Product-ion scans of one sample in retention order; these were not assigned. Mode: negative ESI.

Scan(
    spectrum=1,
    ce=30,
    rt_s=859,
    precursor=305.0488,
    mz_values=[174.0227, 287.0403, 288.0345, 175.0196, 173.0275, 264.9881, 244.9836, 262.0394, 284.9950, 130.0159],
    intensity_values=[999, 486, 430, 411, 369, 144, 128, 124, 120, 118]
)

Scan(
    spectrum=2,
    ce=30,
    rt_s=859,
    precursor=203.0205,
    mz_values=[158.0112, 157.0138, 130.0157, 159.9546, 129.0202, 182.9865],
    intensity_values=[999, 297, 183, 58, 52, 29]
)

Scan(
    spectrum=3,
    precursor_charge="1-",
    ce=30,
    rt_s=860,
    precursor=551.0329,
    mz_values=[367.0000, 346.9919, 387.0010, 340.9824, 430.9884, 406.9718, 490.9871, 410.9884, 450.9824, 471.0010],
    intensity_values=[999, 624, 486, 428, 292, 261, 256, 216, 205, 186]
)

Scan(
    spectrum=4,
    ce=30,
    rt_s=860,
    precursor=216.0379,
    mz_values=[216.0390, 86.0088, 199.0229, 171.0307, 197.0011, 87.0054, 143.0352, 152.9963, 130.0156, 176.9976],
    intensity_values=[999, 105, 58, 53, 43, 40, 37, 29, 25, 25]
)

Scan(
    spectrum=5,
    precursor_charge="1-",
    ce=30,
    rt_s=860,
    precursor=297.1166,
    mz_values=[297.1183, 276.9880, 256.9821, 112.9840, 96.9586, 248.9966, 228.9874, 233.1551, 180.9881, 236.9975],
    intensity_values=[999, 63, 51, 35, 27, 20, 17, 14, 14, 13]
)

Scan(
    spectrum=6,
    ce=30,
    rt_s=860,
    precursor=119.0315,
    mz_values=[71.2423, 94.5600, 56.9408, 74.4494, 59.0268, 66.6666, 60.3703, 55.3208, 74.1463, 75.8514],
    intensity_values=[999, 520, 442, 433, 422, 408, 404, 397, 390, 386]
)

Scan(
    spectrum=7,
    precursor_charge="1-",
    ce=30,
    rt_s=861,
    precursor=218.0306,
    mz_values=[218.0315, 87.0055, 172.0258, 173.0227, 86.0088, 200.0196, 144.0318, 201.0164, 145.0272],
    intensity_values=[999, 59, 46, 45, 35, 22, 16, 13, 13]
)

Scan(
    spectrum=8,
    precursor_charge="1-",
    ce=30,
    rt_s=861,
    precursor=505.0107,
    mz_values=[340.9810, 360.9899, 424.9795, 380.9990, 444.9838, 404.9855, 396.9891, 464.9898, 378.9823, 255.9010],
    intensity_values=[999, 683, 339, 313, 224, 216, 189, 143, 136, 134]
)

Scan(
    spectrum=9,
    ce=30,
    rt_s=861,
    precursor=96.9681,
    mz_values=[78.9576, 79.9559],
    intensity_values=[999, 36]
)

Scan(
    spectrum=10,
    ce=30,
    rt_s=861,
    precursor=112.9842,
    mz_values=[68.9944, 112.9840],
    intensity_values=[999, 45]
)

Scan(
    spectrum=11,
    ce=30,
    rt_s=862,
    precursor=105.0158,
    mz_values=[71.7169, 101.1880, 50.7652, 72.0940],
    intensity_values=[999, 541, 521, 515]
)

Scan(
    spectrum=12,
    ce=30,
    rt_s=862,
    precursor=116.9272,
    mz_values=[116.9277, 99.9245, 73.0279, 100.9250],
    intensity_values=[999, 153, 67, 27]
)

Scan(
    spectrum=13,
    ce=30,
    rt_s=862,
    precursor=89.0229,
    mz_values=[89.0228, 70.3894, 57.8222, 59.0126, 58.2652],
    intensity_values=[999, 242, 58, 56, 49]
)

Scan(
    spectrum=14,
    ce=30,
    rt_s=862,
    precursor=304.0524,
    mz_values=[174.0228, 173.0275, 287.0400, 286.0421, 244.9841, 175.0198, 130.0156, 264.9890, 261.0404, 172.0301],
    intensity_values=[999, 869, 589, 413, 192, 177, 173, 169, 143, 137]
)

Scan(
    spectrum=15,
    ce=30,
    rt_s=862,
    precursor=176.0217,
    mz_values=[146.9597, 113.0010, 118.9653, 92.9942, 160.9764, 147.9631, 131.0126, 176.0211, 130.0156, 103.9193],
    intensity_values=[999, 139, 124, 121, 96, 73, 59, 55, 55, 24]
)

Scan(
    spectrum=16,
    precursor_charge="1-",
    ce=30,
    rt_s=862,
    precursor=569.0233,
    mz_values=[364.9785, 384.9841, 404.9953, 70.0673, 425.0008, 468.9908, 528.9795, 488.9708, 509.0000, 457.6505],
    intensity_values=[999, 931, 851, 694, 340, 256, 206, 204, 190, 179]
)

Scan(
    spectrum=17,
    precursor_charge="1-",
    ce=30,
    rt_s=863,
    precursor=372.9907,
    mz_values=[332.9761, 266.9839, 352.9780, 372.9892, 248.9958, 286.9926, 254.9853, 269.0038, 304.9836, 282.9832],
    intensity_values=[999, 789, 660, 562, 466, 353, 232, 223, 217, 194]
)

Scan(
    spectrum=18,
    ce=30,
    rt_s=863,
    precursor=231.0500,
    mz_values=[231.0489, 210.9998, 99.9249, 115.9197, 190.9920, 86.0087, 87.0054, 101.0202, 202.8865, 182.9860],
    intensity_values=[999, 80, 77, 71, 63, 53, 42, 36, 33, 27]
)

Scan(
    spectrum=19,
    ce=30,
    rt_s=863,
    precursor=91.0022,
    mz_values=[71.0624],
    intensity_values=[999]
)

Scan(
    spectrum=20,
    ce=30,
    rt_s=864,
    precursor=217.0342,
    mz_values=[217.0335, 172.0255, 87.0053, 86.0087, 200.0198, 199.0229, 171.0313, 144.0318, 176.9953, 197.0011],
    intensity_values=[999, 77, 56, 53, 34, 27, 27, 17, 10, 9]
)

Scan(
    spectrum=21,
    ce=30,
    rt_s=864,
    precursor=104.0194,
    mz_values=[72.8737, 59.0122, 50.3025, 58.0162, 56.4541],
    intensity_values=[999, 928, 848, 813, 772]
)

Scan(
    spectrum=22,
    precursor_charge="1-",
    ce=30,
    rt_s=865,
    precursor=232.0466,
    mz_values=[232.0447, 87.0053, 115.9195, 102.0039, 99.9246, 101.0212, 86.0087, 210.9998, 144.9229, 103.0000],
    intensity_values=[999, 55, 42, 39, 36, 28, 25, 24, 19, 19]
)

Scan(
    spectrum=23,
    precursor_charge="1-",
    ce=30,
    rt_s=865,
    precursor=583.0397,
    mz_values=[399.0093, 378.9935, 358.9917, 352.9838, 418.9742, 390.9814, 522.9841, 402.9908, 438.9820, 158.8093],
    intensity_values=[999, 947, 843, 333, 309, 249, 233, 231, 216, 209]
)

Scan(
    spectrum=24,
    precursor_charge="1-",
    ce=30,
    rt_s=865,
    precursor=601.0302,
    mz_values=[396.9876, 416.9960, 376.9796, 436.9997, 390.9814, 460.9931, 500.9817, 374.9903, 346.9911, 480.9884],
    intensity_values=[999, 928, 638, 498, 259, 213, 198, 162, 160, 153]
)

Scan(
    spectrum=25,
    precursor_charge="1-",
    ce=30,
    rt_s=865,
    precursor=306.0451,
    mz_values=[175.0196, 174.0225, 288.0343, 289.0291, 287.0402, 266.9842, 262.0393, 131.0128, 130.0157, 173.0275],
    intensity_values=[999, 878, 724, 238, 198, 168, 151, 140, 139, 99]
)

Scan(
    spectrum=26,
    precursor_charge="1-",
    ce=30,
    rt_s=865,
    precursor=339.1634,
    mz_values=[339.1622, 278.9822, 146.9375, 298.9922, 318.9833, 254.9871, 102.9475, 290.9875, 152.9030, 108.9135],
    intensity_values=[999, 98, 83, 83, 38, 27, 21, 17, 15, 13]
)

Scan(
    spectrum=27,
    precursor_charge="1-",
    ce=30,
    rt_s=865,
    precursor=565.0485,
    mz_values=[361.0071, 341.0003, 380.9776, 464.9898, 400.9803, 71.0113, 444.9927, 484.9854, 425.0008, 420.9906],
    intensity_values=[999, 785, 658, 546, 487, 439, 403, 401, 392, 389]
)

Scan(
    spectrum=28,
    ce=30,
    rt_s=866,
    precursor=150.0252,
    mz_values=[105.0161, 104.0197, 131.0125, 130.0154, 92.9278, 78.9982, 122.9504, 94.9247, 74.0290, 102.9277],
    intensity_values=[999, 615, 155, 123, 87, 26, 23, 22, 21, 21]
)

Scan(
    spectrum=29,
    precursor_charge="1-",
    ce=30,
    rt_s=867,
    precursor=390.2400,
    mz_values=[390.2418, 266.9842, 304.9794, 350.9834, 370.9865, 286.9942, 330.9836, 136.9902, 225.8517, 264.9890],
    intensity_values=[999, 89, 57, 54, 43, 35, 35, 16, 14, 12]
)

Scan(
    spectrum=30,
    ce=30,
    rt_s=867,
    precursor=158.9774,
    mz_values=[131.0125, 130.0155, 114.9876, 102.9870, 86.9923, 131.9838, 116.9277, 97.0647, 92.9941, 71.9173],
    intensity_values=[999, 424, 194, 140, 59, 59, 45, 44, 41, 35]
)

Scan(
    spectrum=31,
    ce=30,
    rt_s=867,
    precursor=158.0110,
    mz_values=[130.0155, 131.0125, 114.9878, 158.0111, 102.9870, 129.0202, 92.9941, 113.0011, 86.9923, 89.0227],
    intensity_values=[999, 937, 240, 215, 111, 70, 50, 45, 43, 32]
)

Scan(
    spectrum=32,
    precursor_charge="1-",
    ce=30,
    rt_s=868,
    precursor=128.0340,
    mz_values=[128.0337, 70.5712, 92.3451, 89.9274, 97.7229],
    intensity_values=[999, 421, 205, 201, 194]
)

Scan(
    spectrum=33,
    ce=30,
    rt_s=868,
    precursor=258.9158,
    mz_values=[129.0202, 146.9376, 130.0156, 102.9474, 174.9975, 216.0389, 128.0234, 242.0359, 217.0338, 154.9920],
    intensity_values=[999, 957, 839, 383, 329, 300, 196, 188, 150, 118]
)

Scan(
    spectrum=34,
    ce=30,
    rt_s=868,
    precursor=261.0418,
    mz_values=[130.0156, 131.0126, 129.0201, 218.0315, 217.0334, 261.0404, 243.0313, 244.0264, 219.0270, 216.0386],
    intensity_values=[999, 568, 248, 214, 168, 111, 97, 84, 30, 21]
)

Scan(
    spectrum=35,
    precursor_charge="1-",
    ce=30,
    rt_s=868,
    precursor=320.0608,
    mz_values=[174.9561, 302.0504, 174.0226, 189.0344, 254.9871, 188.0399, 301.0529, 278.9849, 303.0445, 214.9918],
    intensity_values=[999, 929, 795, 595, 515, 495, 455, 385, 357, 330]
)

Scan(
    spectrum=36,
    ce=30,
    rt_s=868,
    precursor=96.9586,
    mz_values=[96.9586, 78.9576, 79.9559],
    intensity_values=[999, 807, 35]
)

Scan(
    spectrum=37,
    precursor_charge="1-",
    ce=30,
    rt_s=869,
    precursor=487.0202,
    mz_values=[322.9919, 342.9991, 426.9791, 406.9827, 446.9848, 340.9824, 302.9895, 363.0052, 366.9865, 386.9938],
    intensity_values=[999, 632, 550, 449, 433, 362, 322, 277, 266, 246]
)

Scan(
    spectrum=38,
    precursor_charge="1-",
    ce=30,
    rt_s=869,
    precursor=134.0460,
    mz_values=[134.0456, 107.0352, 72.0662, 131.9148, 129.0605],
    intensity_values=[999, 194, 84, 62, 60]
)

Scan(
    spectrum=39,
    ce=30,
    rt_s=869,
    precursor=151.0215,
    mz_values=[105.0162, 104.0198, 131.0129, 92.9278, 122.9504, 94.9247, 130.0156, 119.8338],
    intensity_values=[999, 166, 116, 54, 36, 34, 24, 20]
)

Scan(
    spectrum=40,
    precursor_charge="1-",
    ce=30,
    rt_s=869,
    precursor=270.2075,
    mz_values=[270.2078, 253.1816, 209.1915, 254.1864, 252.1937, 204.9886, 226.2191, 186.9975, 250.9949, 210.1939],
    intensity_values=[999, 304, 154, 35, 31, 19, 16, 16, 11, 9]
)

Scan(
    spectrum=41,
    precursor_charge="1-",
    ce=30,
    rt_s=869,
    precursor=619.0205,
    mz_values=[414.9810, 434.9852, 454.9969, 475.0015, 354.9990, 405.0010, 443.4918, 112.9840, 498.9881, 390.3076],
    intensity_values=[999, 478, 363, 182, 125, 109, 101, 94, 93, 93]
)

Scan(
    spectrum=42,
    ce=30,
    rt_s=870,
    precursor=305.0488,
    mz_values=[174.0226, 175.0197, 287.0401, 288.0346, 173.0274, 264.9883, 262.0402, 244.9833, 130.0155, 261.0409],
    intensity_values=[999, 502, 478, 435, 361, 171, 143, 125, 121, 112]
)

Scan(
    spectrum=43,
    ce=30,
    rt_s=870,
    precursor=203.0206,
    mz_values=[158.0113, 157.0138, 130.0157, 159.9545, 129.0202, 182.9862],
    intensity_values=[999, 300, 175, 56, 54, 31]
)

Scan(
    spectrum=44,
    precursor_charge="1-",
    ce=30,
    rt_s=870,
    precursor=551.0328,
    mz_values=[366.9990, 346.9909, 387.0010, 340.9824, 430.9884, 470.9816, 450.9824, 490.9871, 326.9878, 406.9718],
    intensity_values=[999, 702, 501, 421, 335, 320, 287, 254, 247, 227]
)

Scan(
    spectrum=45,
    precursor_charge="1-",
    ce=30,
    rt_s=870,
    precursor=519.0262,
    mz_values=[354.9976, 334.9934, 458.9860, 375.0041, 438.9820, 328.9823, 418.9823, 398.9923, 478.9935, 378.9823],
    intensity_values=[999, 967, 656, 585, 538, 522, 486, 467, 328, 285]
)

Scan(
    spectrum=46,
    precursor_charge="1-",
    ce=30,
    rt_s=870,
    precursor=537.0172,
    mz_values=[352.9827, 372.9866, 392.9972, 436.9911, 416.9803, 413.0031, 366.9798, 476.9912, 390.9814, 456.9918],
    intensity_values=[999, 918, 699, 371, 243, 220, 214, 174, 167, 160]
)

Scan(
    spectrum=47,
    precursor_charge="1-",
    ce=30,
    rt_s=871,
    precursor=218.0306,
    mz_values=[218.0315, 87.0053, 173.0230, 172.0259, 86.0086, 201.0164, 144.0318, 145.0272, 200.0199, 71.0732],
    intensity_values=[999, 57, 53, 49, 24, 18, 17, 13, 13, 11]
)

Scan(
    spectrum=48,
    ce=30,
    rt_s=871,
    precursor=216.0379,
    mz_values=[216.0390, 86.0087, 171.0310, 199.0229, 87.0054, 197.0037, 85.0127, 176.9976, 152.9963, 194.9867],
    intensity_values=[999, 124, 71, 60, 50, 41, 38, 20, 20, 19]
)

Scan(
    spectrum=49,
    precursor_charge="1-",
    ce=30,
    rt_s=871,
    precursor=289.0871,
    mz_values=[289.0854, 144.0316, 145.0278, 228.9882, 248.9971, 130.0156, 131.0126, 269.0069, 204.9886, 143.0352],
    intensity_values=[999, 67, 41, 40, 39, 31, 23, 19, 18, 18]
)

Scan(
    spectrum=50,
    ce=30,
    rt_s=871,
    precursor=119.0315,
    mz_values=[72.8743, 119.0340],
    intensity_values=[999, 862]
)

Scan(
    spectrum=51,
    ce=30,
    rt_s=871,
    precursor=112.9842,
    mz_values=[68.9945, 112.9840],
    intensity_values=[999, 41]
)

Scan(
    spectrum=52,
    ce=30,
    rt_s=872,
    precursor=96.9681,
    mz_values=[78.9576, 70.1650, 79.9559],
    intensity_values=[999, 87, 54]
)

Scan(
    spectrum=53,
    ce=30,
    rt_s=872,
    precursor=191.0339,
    mz_values=[102.9475, 146.9377, 87.9239, 103.9193, 58.9932],
    intensity_values=[999, 368, 47, 46, 22]
)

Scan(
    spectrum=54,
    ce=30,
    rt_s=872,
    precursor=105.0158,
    mz_values=[69.9823, 97.7238, 99.1803, 96.3521, 70.2122],
    intensity_values=[999, 438, 216, 206, 201]
)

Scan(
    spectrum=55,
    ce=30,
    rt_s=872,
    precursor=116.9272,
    mz_values=[116.9277, 99.9244, 73.0279],
    intensity_values=[999, 159, 39]
)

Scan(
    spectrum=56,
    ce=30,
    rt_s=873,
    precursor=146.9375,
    mz_values=[102.9475, 87.9240, 90.9323, 103.9193],
    intensity_values=[999, 628, 182, 154]
)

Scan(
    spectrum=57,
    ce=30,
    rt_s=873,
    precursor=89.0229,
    mz_values=[89.0226, 69.9406, 62.3135, 73.3826, 84.4365, 63.0958, 63.2329],
    intensity_values=[999, 201, 75, 68, 66, 61, 60]
)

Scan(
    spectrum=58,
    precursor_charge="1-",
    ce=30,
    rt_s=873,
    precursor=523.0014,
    mz_values=[378.9811, 398.9868, 462.9899, 442.9785, 70.8855, 402.9908, 483.0058, 376.9888, 422.9968, 394.9935],
    intensity_values=[999, 367, 332, 293, 254, 236, 182, 168, 158, 150]
)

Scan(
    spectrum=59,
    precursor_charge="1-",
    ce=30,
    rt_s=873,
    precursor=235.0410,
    mz_values=[103.0001, 218.0317, 214.9933, 217.0337, 189.0345, 188.0399, 194.9867, 103.9183, 102.0039, 89.0036],
    intensity_values=[999, 395, 348, 279, 272, 189, 186, 185, 179, 120]
)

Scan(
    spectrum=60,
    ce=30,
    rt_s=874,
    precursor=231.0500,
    mz_values=[231.0490, 210.9998, 99.9246, 86.0087, 115.9197, 190.9920, 202.8865, 101.0212, 87.0054, 182.9860],
    intensity_values=[999, 74, 57, 55, 53, 43, 43, 36, 33, 31]
)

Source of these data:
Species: Homo sapiens
Instrument: Agilent 6545 QTOF
Run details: genotype: control (empty vector); extract: 80% methanol; strain: MDA-MB-231; material: breast cancer cells; chromatography: Reversed phase; Agilent InfityLab Poroshell 120 SB-C18 (100 x 2.1mm, 2.7um)
Study: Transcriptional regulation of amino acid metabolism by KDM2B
